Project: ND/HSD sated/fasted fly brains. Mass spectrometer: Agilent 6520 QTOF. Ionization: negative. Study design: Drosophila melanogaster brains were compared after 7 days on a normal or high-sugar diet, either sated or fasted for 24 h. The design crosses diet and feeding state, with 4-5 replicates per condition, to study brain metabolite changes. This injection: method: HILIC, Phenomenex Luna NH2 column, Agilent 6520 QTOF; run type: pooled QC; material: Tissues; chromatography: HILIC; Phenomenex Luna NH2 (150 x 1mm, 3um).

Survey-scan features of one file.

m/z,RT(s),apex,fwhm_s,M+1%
522.911,759,8.2e2,16,-
516.949,760,2.5e3,27,-
574.991,760,2.3e3,17,22
177.983,760,1.2e3,19,-
136.936,760,9.2e2,6,-
224.025,760,8.2e2,12,-
264.927,760,8.0e2,17,-
156.955,760,7.8e2,5,-
510.855,760,7.3e2,7,-
330.900,760,7.2e2,17,-
262.936,761,2.2e3,13,-
509.016,761,1.9e3,7,-
474.939,761,1.6e3,32,-
127.001,761,1.4e3,44,-
392.855,761,1.2e3,19,-
484.986,761,9.0e2,9,-
656.900,761,7.7e2,7,-
178.981,761,7.5e2,15,-
368.900,762,1.2e3,4,-
329.985,762,1.2e3,37,-
422.986,762,1.1e3,11,-
516.851,763,8.5e2,10,-
556.793,763,8.1e2,10,-
540.903,763,8.1e2,8,-
422.990,764,1.3e3,29,-
556.938,764,1.0e3,22,-
628.853,764,1.0e3,9,-
258.926,764,8.3e2,13,-
360.990,764,8.3e2,4,-
183.004,765,1.2e3,48,-
346.018,765,1.0e3,21,-
458.905,765,9.6e2,21,-
255.232,766,1.9e3,191,-
176.045,766,1.5e3,130,-
598.950,766,1.3e3,24,-
504.996,766,8.2e2,12,-
426.951,768,1.8e3,27,-
99.006,768,1.4e3,38,-
376.904,768,1.3e3,18,-
354.856,768,1.2e3,9,-
416.897,768,9.6e2,11,-
458.828,768,9.1e2,30,-
490.913,768,8.1e2,22,-
336.957,769,8.2e2,14,-
369.978,769,7.6e2,33,-
466.951,771,1.2e3,29,-
288.895,772,8.7e2,20,-
258.986,773,1.9e3,58,-
440.943,773,1.0e3,7,-
380.923,773,8.2e2,14,-
238.957,774,1.2e3,37,-
227.201,774,7.7e2,26,-
594.794,775,1.0e3,15,-
562.801,775,8.1e2,7,-
350.864,775,7.8e2,11,-
416.891,776,8.8e2,16,-
262.944,777,1.9e3,5,-
354.858,777,1.3e3,31,-
534.811,777,1.1e3,32,-
506.832,777,1.0e3,31,-
512.830,777,9.9e2,45,-
115.076,777,7.9e2,34,-
380.931,777,7.7e2,10,-
556.794,778,9.9e2,30,-
428.849,778,8.3e2,18,-
162.961,778,8.3e2,25,-
408.908,778,8.2e2,32,-
326.911,778,8.0e2,18,-
302.948,779,1.8e3,55,-
164.973,779,1.6e3,11,-
376.907,779,1.5e3,16,-
456.837,779,1.1e3,37,-
824.724,779,8.2e2,22,-
288.969,779,7.4e2,43,-
612.795,780,1.0e3,38,-
402.993,780,9.7e2,13,-
134.973,780,9.2e2,19,-
540.822,780,9.0e2,36,-
594.788,780,8.9e2,11,-
320.902,780,8.8e2,7,-
248.897,780,8.1e2,12,-
206.964,780,8.0e2,11,-
344.953,781,1.9e3,32,-
286.900,781,1.8e3,22,-
392.937,781,1.7e3,16,-
358.942,781,1.7e3,28,-
434.859,781,1.3e3,50,-
392.862,781,1.1e3,33,-
450.828,781,9.9e2,18,-
158.953,782,8.4e2,5,-
562.812,783,7.3e2,8,-
344.864,784,8.7e2,7,-
440.939,784,8.3e2,24,-
400.867,785,2.6e3,51,-
156.988,786,1.0e3,8,-
336.957,786,8.5e2,18,-
283.263,787,9.6e2,26,-
288.897,788,9.9e2,29,-
562.804,788,8.6e2,17,-
216.921,789,7.4e2,27,-
440.866,790,1.0e3,15,-
220.946,790,8.1e2,31,-
276.942,791,2.1e3,41,-
310.932,791,1.8e3,7,-
326.906,791,9.5e2,20,-
320.908,791,7.6e2,7,-
134.971,792,9.6e2,9,-
244.907,792,9.4e2,21,-
506.826,792,9.1e2,24,-
143.107,794,9.2e2,44,-
458.832,794,7.9e2,15,-
416.842,795,1.1e3,43,-
336.906,795,9.3e2,16,-
176.042,796,1.0e3,9,-
174.954,797,1.2e3,25,-
334.895,798,2.7e3,53,-
156.983,798,1.1e3,12,-
155.946,798,9.1e2,21,-
298.922,798,8.5e2,15,-
360.987,798,7.6e2,10,-
178.982,799,1.0e3,20,-
344.865,799,8.2e2,55,-
368.974,800,2.1e3,14,-
276.941,800,1.9e3,46,-
164.971,800,1.6e3,21,-
162.962,802,1.1e3,21,-
450.830,802,9.4e2,14,-
440.864,802,8.7e2,8,-
94.981,804,1.9e3,87,-
214.936,805,9.5e2,8,-
278.899,805,8.2e2,14,-
230.925,806,1.7e3,57,-
451.093,806,1.5e3,12,-
368.891,806,8.4e2,20,-
286.905,807,2.0e3,46,-
310.931,807,1.9e3,10,-
262.950,807,1.6e3,9,-
238.901,807,1.2e3,31,-
302.867,807,9.4e2,13,-
124.963,807,8.8e2,65,-
115.076,807,8.1e2,9,-
220.938,807,7.4e2,7,-
156.952,808,2.3e3,41,-
350.869,808,1.8e3,42,-
310.928,808,1.4e3,10,-
180.946,809,1.2e3,35,-
283.264,809,8.9e2,40,-
258.927,809,8.8e2,11,-
238.896,809,8.6e2,9,-
304.867,810,8.2e2,34,-
255.107,812,1.5e3,43,-
216.920,812,7.5e2,22,-
178.060,813,1.0e3,17,-
358.946,813,8.4e2,9,-
310.880,814,2.2e3,43,-
451.090,814,1.5e3,25,-
164.972,816,1.3e3,9,-
301.049,818,8.9e2,56,-
368.837,818,8.8e2,24,-
238.957,818,8.4e2,17,-
156.955,819,2.3e3,11,-
214.931,819,1.1e3,14,-
352.941,819,1.0e3,19,-
174.956,820,1.4e3,11,-
158.949,820,8.5e2,14,-
244.905,821,1.5e3,75,-
262.950,821,1.2e3,20,-
302.148,822,9.7e2,19,-
210.917,824,7.9e2,23,-
235.180,825,7.5e2,19,-
214.933,826,1.2e3,11,-
416.845,826,9.8e2,17,-
220.946,826,7.4e2,5,-
270.939,828,1.7e3,10,-
352.860,828,1.4e3,16,-
258.983,828,1.0e3,12,-
158.954,828,1.0e3,10,-
345.014,828,8.7e2,14,-
233.923,828,8.5e2,39,-
691.975,828,7.3e2,8,-
176.928,829,1.9e3,52,-
233.049,829,7.9e2,40,-
98.952,830,1.8e3,157,-
174.106,830,1.1e3,27,-
235.078,830,8.2e2,19,-
336.904,830,8.1e2,30,-
247.041,831,1.0e3,43,-
328.890,831,7.2e2,23,-
230.922,832,1.3e3,60,-
181.007,832,1.0e3,37,-
198.908,832,7.5e2,25,-
174.954,834,1.6e3,9,-
238.958,835,7.5e2,6,-
178.059,836,1.3e3,64,-
227.202,836,7.5e2,21,-
270.934,837,1.1e3,6,-
994.009,837,7.9e2,10,-
310.884,838,1.6e3,22,-
171.139,840,1.0e3,17,-
993.506,840,1.0e3,11,56
416.842,840,8.0e2,17,-
164.967,841,1.0e3,24,-
992.999,843,1.0e3,11,-
334.891,843,8.1e2,14,-
989.979,844,1.7e3,14,89
255.108,844,1.3e3,35,-
156.987,844,1.1e3,8,-
238.900,844,8.9e2,15,-
216.923,844,7.5e2,18,-
1001.478,847,8.0e2,11,-
285.099,849,7.9e2,37,-
233.044,849,7.8e2,13,-
262.953,850,1.3e3,10,-
180.943,850,9.2e2,15,-
352.864,850,9.1e2,24,-
227.200,850,7.2e2,14,-
195.049,851,1.6e3,10,-
217.003,851,9.8e2,91,-
151.025,851,8.0e2,18,-
966.485,852,9.6e2,8,-
158.949,852,9.0e2,10,-
1000.945,853,1.1e3,15,-
987.989,853,8.6e2,15,47
208.935,853,7.8e2,8,-
966.996,856,1.8e3,70,-
966.475,856,1.5e3,13,-
976.965,856,1.0e3,17,67
987.470,856,9.8e2,13,-
258.983,856,7.4e2,5,-
238.900,857,1.0e3,57,-
975.959,858,1.4e3,13,94
231.061,859,7.2e2,39,-
986.968,860,1.0e3,15,-
233.925,862,1.1e3,9,-
140.939,862,1.0e3,73,-
234.923,863,1.1e3,14,-
192.902,863,1.1e3,24,-
174.105,863,9.7e2,31,-
233.051,863,8.9e2,15,-
310.888,864,1.2e3,14,-
276.942,864,8.7e2,10,-
211.061,864,7.5e2,28,-
235.182,866,7.8e2,31,-
950.955,867,1.3e3,9,96
214.931,867,1.1e3,12,-
152.937,867,1.1e3,38,-
691.978,867,7.7e2,40,-
195.084,868,2.1e3,5,-
276.938,869,8.8e2,7,-
292.896,870,1.6e3,37,-
199.171,872,8.8e2,9,-
234.922,873,1.1e3,12,-
270.882,875,8.9e2,11,-
196.926,875,7.7e2,8,-
204.960,875,7.5e2,8,-
310.886,876,1.4e3,10,-
283.264,876,1.1e3,93,-
210.918,877,1.4e3,14,-
285.044,877,8.4e2,7,-
996.020,877,7.6e2,10,-
142.017,878,8.2e2,16,-
174.057,879,7.8e2,11,-
214.925,881,1.1e3,12,-
270.930,881,8.7e2,5,-
158.948,881,8.1e2,8,-
234.925,882,9.6e2,14,-
227.202,882,8.1e2,20,-
156.987,883,1.3e3,16,-
294.896,883,1.1e3,25,-
310.891,886,1.1e3,19,-
134.972,887,1.5e3,146,-
288.905,887,9.2e2,64,-
235.180,888,7.4e2,34,-
956.973,890,1.2e3,101,-
230.917,890,9.3e2,17,-
310.894,891,1.5e3,19,-
233.047,893,9.9e2,20,-
337.075,895,8.8e2,8,-
288.908,896,8.8e2,29,-
217.002,900,8.8e2,64,-
195.085,902,1.3e3,13,-
1002.929,902,7.5e2,11,-
208.935,904,1.0e3,19,-
198.963,904,8.5e2,19,-
270.880,905,1.1e3,32,-
234.921,907,1.3e3,27,-
247.043,908,1.1e3,37,-
258.921,910,1.6e3,92,-
233.923,913,1.7e3,76,-
352.859,913,9.7e2,16,-
230.917,914,7.7e2,5,-
156.988,916,1.3e3,23,-
208.934,917,1.3e3,54,-
137.035,917,7.6e2,19,-
212.910,918,8.0e2,7,-
199.169,918,7.3e2,73,-
270.928,919,9.8e2,12,-
996.010,920,1.1e3,44,-
196.912,920,8.7e2,10,-
230.915,920,8.5e2,9,-
211.060,920,7.6e2,19,-
195.084,922,1.5e3,7,-
188.937,925,1.6e3,15,-
174.954,926,2.8e3,80,-
967.001,926,2.0e3,53,-
150.939,926,1.0e3,30,-
248.873,926,8.8e2,22,-
235.182,926,8.8e2,23,-
234.922,927,1.6e3,42,-
233.043,927,9.4e2,28,-
195.085,927,8.9e2,14,-
227.200,928,9.1e2,11,-
115.076,928,8.4e2,38,-
220.887,931,2.0e3,30,-
214.916,931,1.1e3,16,-
196.906,932,1.2e3,6,-
192.952,933,9.7e2,34,-
288.909,933,9.3e2,27,-
956.977,935,1.2e3,47,-
287.955,939,8.4e2,18,-
362.961,940,1.2e3,9,-
291.924,940,1.2e3,16,-
194.005,940,9.7e2,17,-
287.951,940,9.7e2,15,-
209.979,941,2.0e3,8,-
114.020,941,1.9e3,18,-
325.006,941,1.8e3,11,-
275.950,941,1.5e3,13,-
155.010,941,1.4e3,17,-
71.014,941,1.3e3,13,-
288.912,941,7.2e2,10,-
383.971,942,1.2e3,15,-
309.034,942,1.1e3,11,-
259.975,942,7.4e2,10,-
209.977,943,1.6e3,20,-
346.989,943,1.0e3,11,-
340.979,943,8.9e2,12,-
303.929,943,8.6e2,15,-
309.028,943,8.2e2,13,-
88.041,944,2.5e3,14,-
167.022,944,7.4e2,8,-
225.954,945,1.3e3,13,-
343.950,945,7.3e2,14,-
254.961,946,7.3e2,10,-
188.934,947,8.7e2,8,-
143.107,949,1.2e3,17,-
121.032,949,1.1e3,8,-
188.901,949,9.9e2,14,-
171.136,949,8.0e2,10,-
317.039,950,2.7e3,14,-
339.023,950,1.2e3,17,-
283.264,950,1.1e3,9,-
214.918,950,8.4e2,14,-
354.996,950,8.0e2,14,-
376.973,950,7.9e2,13,-
996.006,951,1.3e3,24,-
317.944,951,1.2e3,19,-
1030.007,951,1.1e3,10,-
169.031,951,1.0e3,11,-
983.993,951,7.9e2,8,-
115.077,951,7.5e2,14,-
239.968,952,1.1e3,9,-
578.008,953,2.3e3,14,-
102.056,953,1.3e3,11,-
301.970,953,9.0e2,17,-
337.060,953,8.1e2,11,-
212.907,953,7.8e2,16,-
223.993,954,2.0e3,14,-
353.035,954,1.9e3,10,-
289.964,954,1.5e3,17,-
369.009,954,1.2e3,10,-
375.018,954,1.0e3,14,-
390.993,954,9.5e2,11,-
239.966,954,9.4e2,20,-
395.921,954,7.3e2,13,-
562.034,955,2.0e3,15,-
305.939,955,1.6e3,19,-
397.987,955,1.4e3,15,-
208.020,957,9.8e2,12,-
186.001,957,9.7e2,16,-
212.912,960,7.6e2,12,-
236.861,961,1.1e3,21,-
134.934,961,7.4e2,62,-
188.933,962,8.8e2,7,-
152.936,962,7.4e2,6,-
196.908,963,8.4e2,13,-
156.988,964,1.1e3,43,-
122.968,967,1.2e3,74,-
214.919,969,8.8e2,6,-
996.015,971,1.1e3,33,-
156.945,974,1.8e3,52,-
214.915,976,7.5e2,8,-
270.875,977,1.5e3,22,-
212.908,977,1.2e3,17,-
254.874,978,9.3e2,6,-
192.954,978,9.0e2,12,-
983.997,978,8.1e2,9,-
140.937,979,1.6e3,102,-
956.976,979,1.1e3,110,-
198.904,979,7.3e2,16,-
